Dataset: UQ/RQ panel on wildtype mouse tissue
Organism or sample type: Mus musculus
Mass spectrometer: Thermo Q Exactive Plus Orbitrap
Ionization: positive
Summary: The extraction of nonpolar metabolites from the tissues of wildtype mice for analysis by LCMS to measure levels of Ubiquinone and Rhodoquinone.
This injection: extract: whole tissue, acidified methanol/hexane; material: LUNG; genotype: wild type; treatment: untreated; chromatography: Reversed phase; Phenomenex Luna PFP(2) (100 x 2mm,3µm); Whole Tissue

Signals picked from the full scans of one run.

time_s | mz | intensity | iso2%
523 | 619.437 | 4.4e4 | -
523 | 839.667 | 4.3e4 | -
523 | 840.680 | 4.3e4 | -
523 | 639.351 | 4.2e4 | -
523 | 837.582 | 4.0e4 | -
523 | 757.568 | 3.9e4 | -
523 | 859.673 | 3.7e4 | -
523 | 847.631 | 3.3e4 | -
523 | 957.721 | 3.1e4 | -
523 | 648.471 | 3.0e4 | -
523 | 812.633 | 2.8e4 | -
523 | 970.736 | 2.8e4 | -
523 | 971.747 | 2.8e4 | -
523 | 968.652 | 2.6e4 | -
523 | 821.593 | 2.5e4 | -
523 | 979.698 | 2.4e4 | -
523 | 975.711 | 2.3e4 | -
523 | 823.570 | 2.3e4 | -
523 | 946.730 | 3.9e4 | -
523 | 707.475 | 2.8e4 | -
523 | 830.640 | 2.5e4 | -
523 | 888.759 | 2.5e4 | -
523 | 838.604 | 2.3e4 | -
523 | 853.590 | 2.3e4 | -
523 | 903.616 | 2.3e4 | -
523 | 788.599 | 3.1e4 | -
523 | 833.563 | 2.9e4 | -
523 | 825.595 | 2.5e4 | -
523 | 688.524 | 2.4e4 | -
523 | 949.664 | 4.6e4 | -
523 | 842.688 | 4.2e4 | -
523 | 813.610 | 4.1e4 | -
523 | 673.488 | 4.0e4 | -
523 | 675.495 | 3.6e4 | -
523 | 677.472 | 3.4e4 | -
523 | 743.417 | 2.7e4 | -
523 | 621.431 | 5.0e4 | -
523 | 811.597 | 3.8e4 | -
523 | 902.683 | 3.0e4 | -
523 | 793.549 | 2.8e4 | -
523 | 961.727 | 2.3e4 | -
524 | 929.691 | 4.7e4 | -
524 | 840.689 | 2.8e4 | -
524 | 955.733 | 3.2e4 | -
524 | 902.690 | 3.1e4 | -
524 | 789.590 | 2.4e4 | -
524 | 750.519 | 2.3e4 | -
524 | 834.594 | 3.2e4 | -
524 | 845.627 | 3.0e4 | -
524 | 888.750 | 2.3e4 | -
524 | 730.554 | 2.3e4 | -
524 | 906.654 | 4.2e4 | -
524 | 839.650 | 3.7e4 | -
524 | 930.708 | 2.6e4 | -
524 | 812.622 | 2.5e4 | -
525 | 811.606 | 3.4e4 | -
525 | 677.482 | 3.1e4 | -
525 | 955.720 | 2.9e4 | -
525 | 859.702 | 3.3e4 | -
525 | 748.526 | 2.6e4 | -
525 | 659.528 | 2.5e4 | -
525 | 901.682 | 3.4e4 | -
525 | 853.721 | 2.6e4 | -
525 | 701.398 | 3.4e4 | -
525 | 658.509 | 2.4e4 | -
526 | 774.436 | 6.8e4 | -
526 | 899.723 | 5.8e4 | -
526 | 639.336 | 4.9e4 | -
526 | 840.679 | 4.0e4 | -
526 | 842.694 | 3.9e4 | -
526 | 906.649 | 3.9e4 | -
526 | 616.625 | 3.9e4 | -
526 | 829.625 | 3.6e4 | -
526 | 679.463 | 3.5e4 | -
526 | 814.658 | 3.4e4 | -
526 | 942.728 | 3.3e4 | -
526 | 968.657 | 3.1e4 | -
526 | 815.639 | 3.0e4 | -
526 | 775.429 | 3.0e4 | -
526 | 834.582 | 3.0e4 | -
526 | 609.360 | 2.9e4 | -
526 | 851.579 | 2.6e4 | -
526 | 798.676 | 2.6e4 | -
526 | 821.591 | 2.5e4 | -
526 | 633.447 | 2.4e4 | -
526 | 796.664 | 2.3e4 | -
526 | 735.585 | 2.8e4 | -
526 | 647.472 | 5.3e4 | -
526 | 757.587 | 3.6e4 | -
526 | 954.729 | 2.9e4 | -
526 | 810.588 | 4.3e4 | -
526 | 645.444 | 4.0e4 | -
526 | 969.720 | 3.8e4 | -
526 | 955.732 | 3.6e4 | -
526 | 631.531 | 3.2e4 | -
526 | 749.530 | 2.6e4 | -
526 | 661.447 | 2.5e4 | -
526 | 733.560 | 2.4e4 | -
527 | 840.674 | 3.1e4 | -
527 | 970.728 | 2.5e4 | -
527 | 926.711 | 4.0e4 | -
527 | 821.587 | 2.5e4 | -
527 | 797.548 | 2.5e4 | -
527 | 906.660 | 3.3e4 | -
527 | 812.627 | 2.6e4 | -
528 | 783.578 | 2.3e4 | -
528 | 924.777 | 6.1e4 | -
528 | 847.637 | 2.9e4 | -
528 | 837.584 | 3.9e4 | -
528 | 638.612 | 2.7e4 | -
528 | 965.718 | 2.7e4 | -
528 | 745.519 | 2.4e4 | -
528 | 818.610 | 2.3e4 | -
528 | 889.666 | 6.3e4 | -
528 | 949.667 | 6.0e4 | -
528 | 855.642 | 5.8e4 | -
528 | 926.702 | 5.6e4 | -
528 | 621.443 | 5.5e4 | -
528 | 813.616 | 5.5e4 | -
528 | 773.559 | 5.3e4 | -
528 | 953.718 | 5.3e4 | -
528 | 619.433 | 4.9e4 | -
528 | 967.657 | 4.8e4 | -
528 | 649.439 | 4.6e4 | -
528 | 757.589 | 4.5e4 | -
528 | 820.601 | 4.4e4 | -
528 | 811.593 | 4.4e4 | -
528 | 880.597 | 4.3e4 | -
528 | 932.683 | 4.3e4 | -
528 | 839.663 | 4.3e4 | -
528 | 792.546 | 4.1e4 | -
528 | 827.603 | 4.0e4 | -
528 | 701.398 | 4.0e4 | -
528 | 916.696 | 3.9e4 | -
528 | 800.573 | 3.8e4 | -
528 | 864.618 | 3.7e4 | -
528 | 890.657 | 3.7e4 | -
528 | 679.471 | 3.7e4 | -
528 | 756.552 | 3.6e4 | -
528 | 840.687 | 3.5e4 | -
528 | 957.706 | 3.2e4 | -
528 | 648.474 | 3.2e4 | -
528 | 969.719 | 3.1e4 | -
528 | 959.714 | 3.1e4 | -
528 | 930.701 | 3.0e4 | -
528 | 851.571 | 2.9e4 | -
528 | 833.423 | 2.9e4 | -
528 | 761.590 | 2.8e4 | -
528 | 657.511 | 2.8e4 | -
528 | 888.745 | 2.7e4 | -
528 | 743.436 | 2.6e4 | -
528 | 877.576 | 2.6e4 | -
528 | 971.745 | 2.5e4 | -
528 | 707.474 | 2.5e4 | -
528 | 705.499 | 2.4e4 | -
528 | 794.615 | 2.4e4 | -
528 | 601.610 | 2.4e4 | -
528 | 662.735 | 2.3e4 | -
529 | 774.448 | 6.4e4 | -
529 | 631.625 | 6.2e4 | -
529 | 759.572 | 4.6e4 | -
529 | 639.352 | 4.4e4 | -
529 | 673.487 | 3.9e4 | -
529 | 677.474 | 3.6e4 | -
529 | 872.746 | 3.6e4 | -
529 | 862.623 | 3.2e4 | -
529 | 834.599 | 3.0e4 | -
529 | 743.417 | 2.9e4 | -
529 | 995.685 | 2.8e4 | -
529 | 703.522 | 2.6e4 | -
529 | 830.643 | 2.6e4 | -
529 | 796.661 | 2.5e4 | -
529 | 879.764 | 2.5e4 | -
529 | 941.722 | 4.9e4 | -
529 | 621.433 | 4.8e4 | -
529 | 784.593 | 2.7e4 | -
529 | 812.622 | 2.7e4 | -
530 | 955.721 | 2.9e4 | -
530 | 809.561 | 2.6e4 | -
530 | 977.700 | 2.4e4 | -
530 | 814.645 | 3.9e4 | -
530 | 840.675 | 3.5e4 | -
530 | 965.701 | 2.7e4 | -
530 | 661.445 | 2.3e4 | -
530 | 649.434 | 4.9e4 | -
530 | 847.629 | 3.2e4 | -
530 | 859.701 | 3.1e4 | -
530 | 900.670 | 3.0e4 | -
530 | 930.698 | 3.0e4 | -
530 | 840.688 | 2.9e4 | -
530 | 969.733 | 2.8e4 | -
530 | 751.507 | 2.6e4 | -
530 | 691.489 | 2.4e4 | -
530 | 777.574 | 2.3e4 | -
530 | 924.778 | 5.7e4 | -
530 | 899.724 | 5.6e4 | -
530 | 967.656 | 4.2e4 | -
530 | 839.653 | 4.1e4 | -
530 | 961.717 | 3.5e4 | -
530 | 902.687 | 3.2e4 | -
